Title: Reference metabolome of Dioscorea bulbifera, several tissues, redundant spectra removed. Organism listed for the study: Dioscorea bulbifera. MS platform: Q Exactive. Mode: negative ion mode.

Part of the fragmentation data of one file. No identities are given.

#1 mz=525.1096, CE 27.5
67.018 / 0.67, 71.013 / 0.03, 87.008 / 0.04, 101.023 / 0.03, 108.901 / 0.16, 139.003 / 1.00, 140.006 / 0.04, 182.969 / 0.09, 182.993 / 0.77, 183.997 / 0.03

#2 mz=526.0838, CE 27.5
61.987 / 0.05, 139.002 / 0.05, 151.003 / 0.06, 178.997 / 0.08, 255.030 / 0.19, 271.025 / 0.39, 300.027 / 0.67, 301.035 / 0.30, 463.088 / 1.00, 464.091 / 0.16

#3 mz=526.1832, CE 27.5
59.013 / 0.11, 187.014 / 0.08, 255.077 / 0.16, 257.056 / 0.10, 283.072 / 0.84, 284.077 / 0.10, 326.090 / 0.20, 450.167 / 1.00, 451.170 / 0.17, 526.183 / 0.61

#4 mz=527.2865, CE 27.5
59.013 / 0.21, 71.013 / 0.05, 89.023 / 0.04, 101.023 / 0.05, 165.128 / 0.16, 247.206 / 0.08, 253.093 / 0.18, 273.186 / 0.05, 291.197 / 1.00, 292.200 / 0.12

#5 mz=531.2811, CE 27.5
59.013 / 1.00, 71.013 / 0.54, 85.028 / 0.51, 89.023 / 0.35, 97.028 / 0.24, 101.023 / 0.38, 155.107 / 0.41, 199.097 / 0.31, 369.228 / 0.85, 531.281 / 0.62

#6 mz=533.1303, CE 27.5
57.033 / 0.14, 59.013 / 0.24, 71.013 / 0.13, 85.028 / 1.00, 93.033 / 0.11, 129.018 / 0.11, 147.029 / 0.15, 191.019 / 0.48, 264.079 / 0.11, 341.103 / 0.58

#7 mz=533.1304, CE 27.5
59.013 / 0.52, 71.013 / 0.28, 85.028 / 1.00, 89.023 / 0.13, 93.033 / 0.12, 101.023 / 0.17, 147.029 / 0.14, 191.019 / 0.56, 329.139 / 0.15, 341.103 / 0.65

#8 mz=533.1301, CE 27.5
57.033 / 0.12, 59.013 / 0.14, 85.028 / 1.00, 93.033 / 0.11, 129.018 / 0.11, 147.029 / 0.18, 191.019 / 0.47, 209.030 / 0.22, 329.030 / 0.15, 341.103 / 0.42

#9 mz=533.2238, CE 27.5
59.012 / 1.00, 71.012 / 0.09, 85.028 / 0.04, 87.007 / 0.06, 89.023 / 0.05, 101.023 / 0.07, 113.023 / 0.07, 429.213 / 0.11, 430.218 / 0.03, 447.222 / 0.10

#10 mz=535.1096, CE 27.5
59.013 / 0.28, 65.002 / 0.12, 71.013 / 0.14, 85.028 / 0.17, 101.023 / 0.09, 107.013 / 0.21, 135.044 / 0.80, 151.003 / 1.00, 155.107 / 0.09, 287.056 / 0.92

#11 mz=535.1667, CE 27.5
59.013 / 0.41, 71.013 / 0.23, 87.007 / 1.00, 89.023 / 0.28, 101.023 / 0.17, 111.008 / 0.36, 113.023 / 0.14, 155.107 / 0.58, 199.097 / 0.47, 329.124 / 0.66

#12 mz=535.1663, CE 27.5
59.013 / 0.42, 61.987 / 0.15, 71.013 / 0.18, 89.023 / 0.13, 101.023 / 0.11, 111.008 / 0.15, 137.096 / 0.17, 155.107 / 1.00, 199.097 / 0.92, 329.124 / 0.36

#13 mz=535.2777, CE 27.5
59.013 / 1.00, 71.013 / 0.75, 85.028 / 0.18, 87.008 / 0.18, 89.023 / 0.90, 101.023 / 0.45, 113.023 / 0.29, 119.034 / 0.41, 179.055 / 0.15, 535.276 / 0.46

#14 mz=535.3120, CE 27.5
58.005 / 0.03, 59.013 / 0.65, 71.013 / 0.30, 72.992 / 0.04, 85.028 / 0.06, 89.023 / 0.34, 101.023 / 0.21, 113.023 / 0.12, 119.034 / 0.14, 535.312 / 1.00

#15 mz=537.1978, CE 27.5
59.013 / 0.39, 71.013 / 0.08, 89.023 / 0.05, 93.033 / 0.05, 101.023 / 0.05, 121.028 / 0.65, 272.105 / 0.25, 273.113 / 1.00, 274.116 / 0.11, 477.307 / 0.10

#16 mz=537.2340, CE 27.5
59.013 / 0.25, 69.033 / 1.00, 71.013 / 0.06, 85.028 / 0.04, 97.028 / 0.21, 99.008 / 0.28, 141.018 / 0.08, 185.008 / 0.83, 186.012 / 0.04, 537.230 / 0.10

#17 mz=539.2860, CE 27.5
59.013 / 1.00, 71.013 / 0.24, 73.028 / 0.10, 85.028 / 0.10, 89.023 / 0.12, 101.023 / 0.17, 113.023 / 0.10, 273.222 / 0.11, 291.233 / 0.07, 539.286 / 0.77

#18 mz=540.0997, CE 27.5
59.013 / 0.25, 61.987 / 0.87, 122.060 / 0.25, 152.071 / 0.54, 192.066 / 0.36, 243.029 / 0.23, 271.025 / 0.23, 314.043 / 0.47, 357.145 / 0.33, 477.104 / 1.00

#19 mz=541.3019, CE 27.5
59.013 / 1.00

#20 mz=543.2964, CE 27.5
59.013 / 1.00

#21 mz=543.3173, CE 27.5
59.013 / 1.00, 71.013 / 0.10, 73.028 / 0.03, 85.028 / 0.05, 89.023 / 0.04, 101.023 / 0.05, 113.023 / 0.06, 161.045 / 0.03, 483.296 / 0.04, 543.321 / 0.03

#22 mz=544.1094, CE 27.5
151.003 / 0.38, 178.998 / 0.20, 271.025 / 0.39, 299.020 / 1.00, 300.026 / 0.26, 301.035 / 0.21, 322.036 / 0.17, 339.038 / 0.77, 340.046 / 0.54, 544.110 / 0.97

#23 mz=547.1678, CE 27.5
69.033 / 1.00, 71.013 / 0.19, 87.008 / 0.28, 97.028 / 0.20, 99.008 / 0.27, 115.003 / 0.40, 155.107 / 0.25, 175.024 / 0.79, 185.008 / 0.63, 199.097 / 0.30

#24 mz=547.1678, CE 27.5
69.033 / 1.00, 97.028 / 0.17, 99.008 / 0.27, 115.003 / 0.15, 155.107 / 0.19, 175.024 / 0.22, 185.008 / 0.73, 191.055 / 0.16, 199.097 / 0.26, 547.160 / 0.13

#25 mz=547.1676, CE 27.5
69.033 / 1.00, 97.028 / 0.19, 99.008 / 0.25, 115.003 / 0.19, 155.107 / 0.17, 175.024 / 0.38, 185.008 / 0.83, 191.055 / 0.19, 199.097 / 0.31, 547.161 / 0.16

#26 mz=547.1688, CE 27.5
69.033 / 1.00, 71.013 / 0.22, 87.008 / 0.32, 97.028 / 0.23, 99.008 / 0.27, 115.003 / 0.46, 155.107 / 0.23, 175.024 / 0.84, 185.008 / 0.66, 199.097 / 0.35

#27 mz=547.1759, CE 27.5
59.013 / 0.35, 71.013 / 0.15, 109.028 / 0.15, 143.045 / 0.19, 177.033 / 0.40, 217.086 / 0.15, 341.103 / 0.16, 369.134 / 1.00, 370.138 / 0.14, 487.292 / 0.19

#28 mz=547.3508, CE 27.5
59.013 / 1.00, 71.013 / 0.36, 73.028 / 0.11, 85.028 / 0.12, 89.023 / 0.12, 101.023 / 0.23, 113.023 / 0.18, 161.045 / 0.12, 487.328 / 0.43, 505.338 / 0.29

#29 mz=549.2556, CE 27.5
59.013 / 1.00, 71.013 / 0.18, 73.028 / 0.08, 85.028 / 0.12, 87.007 / 0.06, 89.023 / 0.05, 101.023 / 0.11, 113.023 / 0.09, 429.213 / 0.17, 447.223 / 0.21

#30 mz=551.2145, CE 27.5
59.013 / 0.75, 71.013 / 0.83, 89.023 / 1.00, 99.008 / 0.18, 101.023 / 0.17, 125.023 / 0.51, 149.045 / 0.18, 233.066 / 0.45, 257.118 / 0.15, 293.088 / 0.41

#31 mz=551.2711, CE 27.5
59.013 / 1.00, 71.013 / 0.20, 85.028 / 0.08, 89.023 / 0.11, 101.023 / 0.17, 184.061 / 0.08, 242.058 / 0.11, 257.082 / 0.09, 507.281 / 0.98, 508.285 / 0.15

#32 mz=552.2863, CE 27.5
59.013 / 0.08, 78.958 / 0.31, 168.042 / 0.04, 224.069 / 0.10, 253.217 / 0.42, 277.217 / 1.00, 278.221 / 0.09, 478.294 / 0.12, 502.294 / 0.70, 503.297 / 0.13

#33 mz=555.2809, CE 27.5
59.013 / 1.00, 71.013 / 0.10, 85.028 / 0.05, 89.023 / 0.05, 101.023 / 0.07, 271.207 / 0.18, 315.197 / 0.10, 351.218 / 0.05, 495.260 / 0.54, 496.264 / 0.11

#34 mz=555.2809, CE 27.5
59.013 / 1.00, 61.987 / 0.12, 71.013 / 0.13, 73.028 / 0.05, 101.023 / 0.08, 113.023 / 0.07, 161.045 / 0.07, 333.207 / 0.18, 495.260 / 0.12, 555.282 / 0.12

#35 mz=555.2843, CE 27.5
71.013 / 0.06, 78.985 / 0.05, 79.956 / 0.09, 80.964 / 0.60, 94.980 / 0.14, 148.990 / 0.05, 152.985 / 0.07, 164.985 / 0.10, 225.007 / 0.15, 555.284 / 1.00

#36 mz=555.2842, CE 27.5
71.013 / 0.06, 78.985 / 0.06, 79.956 / 0.09, 80.964 / 0.61, 94.980 / 0.14, 148.990 / 0.06, 152.985 / 0.05, 164.986 / 0.11, 225.007 / 0.16, 555.284 / 1.00

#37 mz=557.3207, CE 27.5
61.987 / 1.00, 255.233 / 0.02

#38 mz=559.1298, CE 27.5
69.033 / 0.26, 93.033 / 0.21, 125.023 / 1.00, 169.013 / 0.48, 173.045 / 0.65, 179.034 / 0.25, 187.024 / 0.46, 191.056 / 0.23, 205.035 / 0.54, 353.087 / 0.28

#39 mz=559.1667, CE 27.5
72.992 / 0.38, 99.080 / 0.13, 115.075 / 0.99, 129.055 / 0.54, 135.044 / 0.18, 143.070 / 0.25, 179.034 / 0.17, 191.055 / 0.23, 205.071 / 1.00, 353.088 / 0.21

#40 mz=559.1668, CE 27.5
71.061 / 0.19, 71.064 / 0.12, 72.992 / 0.26, 115.075 / 0.83, 129.055 / 0.49, 143.070 / 0.11, 179.033 / 0.11, 191.055 / 0.20, 205.071 / 1.00, 353.088 / 0.12

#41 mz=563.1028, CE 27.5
59.012 / 1.00, 71.012 / 0.38, 125.023 / 0.43, 137.024 / 0.26, 241.050 / 0.40, 271.025 / 0.24, 300.027 / 0.66, 315.051 / 0.62, 359.187 / 0.33, 503.322 / 0.35

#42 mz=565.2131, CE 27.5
59.013 / 0.22, 71.013 / 0.13, 73.028 / 0.09, 85.028 / 0.09, 101.023 / 0.09, 137.096 / 0.09, 155.107 / 1.00, 199.097 / 0.49, 317.124 / 0.07, 317.160 / 0.46

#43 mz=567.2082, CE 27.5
59.013 / 0.13, 71.013 / 0.06, 85.028 / 0.05, 97.028 / 0.35, 137.096 / 0.06, 155.107 / 1.00, 156.110 / 0.05, 199.097 / 0.89, 449.166 / 0.21, 567.208 / 0.14

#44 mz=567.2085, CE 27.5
59.013 / 1.00, 71.013 / 0.71, 89.023 / 0.64, 101.023 / 0.22, 113.023 / 0.16, 125.023 / 0.31, 233.066 / 0.28, 243.066 / 0.18, 293.088 / 0.28, 506.341 / 0.27

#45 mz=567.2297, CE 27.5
59.013 / 0.20, 71.013 / 0.20, 85.028 / 0.18, 113.023 / 0.20, 125.023 / 0.15, 155.107 / 0.87, 199.097 / 0.21, 249.062 / 0.13, 449.165 / 0.22, 567.230 / 1.00

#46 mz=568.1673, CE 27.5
59.013 / 0.09, 61.987 / 1.00, 71.013 / 0.02, 121.028 / 0.03, 227.070 / 0.02, 241.086 / 0.04, 242.095 / 0.07, 257.118 / 0.74, 258.122 / 0.07

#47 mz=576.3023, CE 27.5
61.987 / 1.00, 80.964 / 0.03

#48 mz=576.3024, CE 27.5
61.987 / 1.00

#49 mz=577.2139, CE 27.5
59.013 / 1.00, 61.987 / 0.14, 71.013 / 0.29, 73.028 / 0.16, 85.028 / 0.12, 101.023 / 0.20, 113.023 / 0.15, 197.118 / 0.16, 373.259 / 0.52, 517.301 / 0.19

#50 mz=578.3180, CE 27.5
59.013 / 1.00, 71.013 / 0.44, 73.028 / 0.17, 85.028 / 0.19, 89.023 / 0.19, 101.023 / 0.27, 113.023 / 0.30, 492.318 / 0.24, 519.317 / 0.56, 537.328 / 0.15

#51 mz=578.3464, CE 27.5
59.013 / 0.22, 78.958 / 0.22, 79.956 / 0.03, 80.964 / 0.17, 94.980 / 0.05, 224.069 / 0.10, 279.233 / 1.00, 280.236 / 0.12, 504.310 / 0.59, 505.313 / 0.09

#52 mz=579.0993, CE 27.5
59.013 / 0.30, 125.023 / 0.21, 151.003 / 0.22, 155.107 / 0.85, 163.003 / 0.19, 164.010 / 0.20, 199.097 / 0.73, 331.046 / 1.00, 519.317 / 0.20, 535.111 / 0.54

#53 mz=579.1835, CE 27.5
59.013 / 0.33, 71.013 / 0.20, 87.008 / 0.27, 115.003 / 0.52, 139.003 / 0.10, 157.013 / 0.26, 175.024 / 1.00, 295.108 / 0.10, 371.125 / 0.12, 459.140 / 0.10

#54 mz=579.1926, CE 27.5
59.013 / 0.33, 71.012 / 0.16, 101.023 / 0.10, 113.023 / 0.11, 137.096 / 0.14, 155.107 / 1.00, 199.097 / 0.75, 331.140 / 0.11, 519.317 / 0.30, 537.327 / 0.09

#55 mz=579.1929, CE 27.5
59.013 / 0.06, 73.028 / 0.05, 137.096 / 0.10, 155.107 / 0.99, 156.110 / 0.05, 199.097 / 1.00, 200.100 / 0.05, 331.140 / 0.10, 403.161 / 0.05, 535.203 / 0.09

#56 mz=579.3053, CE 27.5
61.987 / 1.00

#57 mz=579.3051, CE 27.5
61.987 / 1.00, 277.217 / 0.02

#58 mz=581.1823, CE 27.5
78.958 / 1.00, 115.920 / 0.36, 116.927 / 0.29, 152.995 / 0.26, 179.891 / 0.35, 180.900 / 0.27, 196.894 / 0.50, 236.926 / 0.26, 281.248 / 0.15, 581.182 / 0.58

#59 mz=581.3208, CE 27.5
61.987 / 1.00

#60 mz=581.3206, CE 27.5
61.987 / 1.00, 279.233 / 0.02

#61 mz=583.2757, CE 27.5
59.012 / 1.00, 61.987 / 0.41, 71.013 / 0.49, 73.028 / 0.09, 85.028 / 0.23, 89.023 / 0.25, 101.023 / 0.19, 113.023 / 0.27, 539.286 / 0.54, 540.288 / 0.10

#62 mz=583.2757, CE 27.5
59.012 / 0.47, 61.987 / 0.12, 71.013 / 0.06, 73.028 / 0.06, 97.065 / 0.05, 99.044 / 0.23, 119.086 / 0.06, 137.096 / 0.12, 335.223 / 1.00, 336.226 / 0.12

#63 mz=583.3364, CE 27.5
61.987 / 1.00, 281.249 / 0.02

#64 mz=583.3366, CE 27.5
61.987 / 1.00

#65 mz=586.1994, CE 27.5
61.987 / 1.00

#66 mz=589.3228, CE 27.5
75.007 / 1.00

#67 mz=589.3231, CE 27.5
59.013 / 0.04, 71.012 / 0.03, 75.007 / 1.00, 89.023 / 0.02

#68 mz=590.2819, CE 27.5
61.987 / 1.00

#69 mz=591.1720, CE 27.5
59.013 / 0.16, 71.012 / 0.09, 89.023 / 0.21, 101.023 / 0.06, 119.049 / 0.43, 131.034 / 0.06, 149.045 / 1.00, 163.039 / 0.60, 295.082 / 0.17, 327.088 / 0.20

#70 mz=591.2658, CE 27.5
57.033 / 0.53, 59.013 / 1.00, 71.013 / 0.29, 89.023 / 0.36, 99.044 / 0.42, 101.023 / 0.27, 125.023 / 0.30, 131.034 / 0.10, 149.045 / 0.20, 447.223 / 0.68

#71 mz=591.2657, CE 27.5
57.033 / 0.65, 59.013 / 1.00, 71.013 / 0.42, 89.023 / 0.60, 99.008 / 0.19, 99.044 / 0.32, 101.023 / 0.36, 125.023 / 0.30, 149.045 / 0.24, 447.223 / 0.91

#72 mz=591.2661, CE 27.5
57.033 / 0.54, 59.013 / 0.75, 71.013 / 0.34, 99.044 / 0.46, 101.023 / 0.30, 113.023 / 0.15, 125.023 / 0.21, 161.045 / 0.17, 429.212 / 0.16, 447.223 / 1.00

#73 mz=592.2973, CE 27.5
61.987 / 1.00

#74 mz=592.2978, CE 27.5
61.987 / 1.00

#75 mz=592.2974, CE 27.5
59.013 / 1.00, 61.987 / 0.16, 71.013 / 0.38, 85.028 / 0.18, 101.023 / 0.23, 113.023 / 0.14, 292.229 / 0.21, 388.186 / 0.21, 458.276 / 0.12, 470.276 / 0.21

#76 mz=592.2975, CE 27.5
59.013 / 1.00, 61.987 / 0.13, 71.013 / 0.34, 73.028 / 0.14, 85.028 / 0.17, 101.023 / 0.20, 113.023 / 0.11, 292.228 / 0.22, 388.186 / 0.25, 470.277 / 0.22

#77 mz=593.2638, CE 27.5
61.987 / 0.06, 71.013 / 0.07, 79.956 / 0.34, 80.964 / 0.57, 94.980 / 0.13, 148.991 / 0.05, 152.985 / 0.06, 164.986 / 0.09, 225.007 / 0.17, 593.264 / 1.00

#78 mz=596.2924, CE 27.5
59.012 / 0.03, 61.987 / 1.00

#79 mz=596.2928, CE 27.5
59.012 / 0.05, 61.987 / 1.00, 305.085 / 0.04

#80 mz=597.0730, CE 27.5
125.023 / 0.37, 139.003 / 0.31, 151.003 / 0.38, 154.998 / 0.36, 177.019 / 0.39, 181.014 / 0.33, 209.045 / 0.37, 331.010 / 0.85, 357.098 / 1.00, 387.108 / 0.80

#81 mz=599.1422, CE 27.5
135.044 / 0.55, 149.045 / 0.25, 175.039 / 0.21, 179.034 / 0.24, 199.041 / 0.38, 419.100 / 0.25, 423.109 / 0.43, 437.112 / 0.22, 449.086 / 0.22, 599.143 / 1.00

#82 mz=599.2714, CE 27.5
59.013 / 0.24, 71.012 / 0.05, 95.049 / 0.09, 99.044 / 0.05, 113.060 / 0.07, 119.086 / 0.06, 137.096 / 0.12, 181.086 / 0.06, 351.218 / 1.00, 352.221 / 0.11

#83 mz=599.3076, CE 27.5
59.013 / 1.00, 61.987 / 0.13, 71.013 / 0.06, 85.028 / 0.02, 89.023 / 0.03, 101.023 / 0.04, 113.023 / 0.03, 161.044 / 0.02, 539.284 / 0.04, 555.281 / 0.06

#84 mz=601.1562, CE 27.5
89.023 / 0.17, 125.023 / 0.14, 135.044 / 0.21, 137.023 / 0.09, 149.045 / 1.00, 173.045 / 0.19, 179.034 / 0.24, 191.056 / 0.14, 289.071 / 0.15, 311.078 / 0.26

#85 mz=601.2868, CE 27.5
57.033 / 0.04, 59.013 / 0.13, 69.033 / 0.04, 71.013 / 0.04, 87.044 / 0.04, 99.044 / 0.12, 109.065 / 0.04, 125.023 / 0.03, 353.233 / 1.00, 354.236 / 0.11

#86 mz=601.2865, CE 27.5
59.013 / 0.65, 61.987 / 0.14, 71.013 / 0.19, 141.127 / 0.18, 171.102 / 0.73, 183.138 / 0.20, 211.134 / 0.68, 265.216 / 0.22, 309.243 / 0.14, 353.233 / 1.00

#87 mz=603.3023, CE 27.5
59.012 / 0.03, 60.992 / 0.12, 61.987 / 0.03, 78.958 / 0.02, 87.007 / 0.04, 88.003 / 0.14, 88.987 / 0.81, 89.023 / 1.00, 232.126 / 0.02, 330.366 / 0.02

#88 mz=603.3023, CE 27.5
59.012 / 0.03, 60.992 / 0.05, 87.007 / 0.05, 88.003 / 0.10, 88.987 / 0.34, 89.023 / 1.00, 90.027 / 0.02

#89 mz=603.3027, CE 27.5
57.033 / 0.16, 59.013 / 0.41, 61.987 / 0.08, 71.013 / 0.16, 171.139 / 0.08, 183.138 / 0.11, 311.260 / 0.12, 355.249 / 1.00, 356.252 / 0.09, 559.314 / 0.08

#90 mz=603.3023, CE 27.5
57.033 / 0.08, 59.013 / 0.55, 61.987 / 0.09, 71.013 / 0.18, 96.959 / 0.53, 101.023 / 0.12, 267.233 / 0.09, 311.259 / 0.12, 355.249 / 1.00, 356.253 / 0.10

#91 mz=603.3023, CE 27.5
59.012 / 1.00, 61.987 / 0.16, 69.033 / 0.28, 71.013 / 0.38, 85.028 / 0.19, 87.044 / 0.15, 101.023 / 0.18, 113.023 / 0.16, 185.007 / 0.21, 355.249 / 0.94

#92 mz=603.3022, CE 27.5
57.033 / 0.11, 59.013 / 0.49, 71.013 / 0.16, 99.925 / 0.15, 115.919 / 0.17, 116.927 / 0.68, 229.180 / 0.11, 311.259 / 0.25, 355.249 / 1.00, 356.252 / 0.12

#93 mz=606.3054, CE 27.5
60.992 / 0.16, 78.958 / 0.16, 87.007 / 0.02, 88.003 / 0.03, 88.987 / 1.00, 89.023 / 0.12, 96.968 / 0.04, 277.217 / 0.03, 291.195 / 0.02, 346.056 / 0.10

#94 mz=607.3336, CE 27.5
59.013 / 1.00, 71.013 / 0.28, 85.028 / 0.17, 101.023 / 0.12, 113.023 / 0.19, 137.024 / 0.12, 403.175 / 0.19, 503.323 / 0.73, 504.325 / 0.15, 521.333 / 0.26

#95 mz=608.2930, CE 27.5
61.987 / 1.00, 255.030 / 0.02, 271.025 / 0.05, 300.027 / 0.08

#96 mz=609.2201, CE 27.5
59.013 / 0.83, 71.013 / 0.34, 125.023 / 0.27, 225.055 / 0.31, 243.066 / 0.71, 258.090 / 0.89, 273.113 / 1.00, 300.028 / 0.27, 315.124 / 0.20, 505.337 / 0.23

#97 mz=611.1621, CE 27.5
71.012 / 0.09, 107.013 / 0.11, 135.044 / 0.49, 151.003 / 1.00, 155.107 / 0.30, 199.097 / 0.09, 287.056 / 0.80, 288.060 / 0.09, 449.108 / 0.54, 449.167 / 0.39

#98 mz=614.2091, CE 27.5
59.013 / 0.02, 61.987 / 1.00

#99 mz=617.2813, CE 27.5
57.033 / 0.08, 59.013 / 0.13, 85.028 / 0.09, 97.065 / 0.08, 123.080 / 0.08, 167.107 / 0.10, 325.238 / 0.07, 369.228 / 1.00, 370.231 / 0.11, 393.228 / 0.08

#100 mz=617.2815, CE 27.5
59.013 / 0.13, 85.028 / 0.09, 97.065 / 0.07, 123.080 / 0.09, 167.106 / 0.08, 289.217 / 0.07, 325.239 / 0.06, 369.228 / 1.00, 370.232 / 0.10, 393.228 / 0.08
